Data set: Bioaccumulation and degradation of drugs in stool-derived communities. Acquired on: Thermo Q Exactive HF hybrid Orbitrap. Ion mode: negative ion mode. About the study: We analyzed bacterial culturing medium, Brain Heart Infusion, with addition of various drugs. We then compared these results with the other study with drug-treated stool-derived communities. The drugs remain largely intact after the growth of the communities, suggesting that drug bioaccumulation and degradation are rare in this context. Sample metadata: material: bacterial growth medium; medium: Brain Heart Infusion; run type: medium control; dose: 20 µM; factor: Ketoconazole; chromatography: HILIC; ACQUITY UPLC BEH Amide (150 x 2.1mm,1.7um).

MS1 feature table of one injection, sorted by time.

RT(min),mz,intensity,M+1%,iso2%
2.96,115.920,6.6e5,-,-
2.96,472.205,6.5e5,-,-
2.96,325.162,6.3e5,-,-
2.96,239.115,5.8e5,-,-
2.96,153.148,5.6e5,-,-
2.96,358.210,4.7e5,-,-
2.96,280.104,4.6e5,-,-
2.96,289.116,3.9e5,-,-
2.96,387.152,3.6e5,-,-
2.96,372.225,3.5e5,-,-
2.96,460.242,3.4e5,-,-
2.96,376.102,3.2e5,-,-
2.96,455.263,2.9e5,-,-
2.96,402.236,2.7e5,-,-
2.96,379.136,2.6e5,-,-
2.96,340.163,2.4e5,-,-
2.96,375.152,2.3e5,-,-
2.96,370.210,2.3e5,-,-
2.96,531.279,2.2e5,-,-
2.96,206.067,2.2e5,-,-
2.96,367.174,2.1e5,-,-
2.96,459.258,1.9e5,-,-
2.96,423.665,1.8e5,-,-
2.96,416.215,1.8e5,-,-
2.96,173.746,1.7e5,-,-
2.96,386.241,1.6e5,-,-
2.96,313.188,1.5e5,-,-
2.96,132.923,1.5e5,-,-
2.96,187.108,1.4e5,-,-
2.96,108.056,1.4e5,-,-
2.96,501.268,1.4e5,-,-
2.96,315.131,1.4e5,-,-
2.96,616.261,1.3e5,-,-
2.97,243.062,1.3e6,9,-
2.97,211.083,1.1e6,7,-
2.97,215.067,1.0e6,-,-
2.97,171.041,9.3e5,-,-
2.97,287.173,7.6e5,-,-
2.97,388.147,6.8e5,-,-
2.97,290.099,6.4e5,-,-
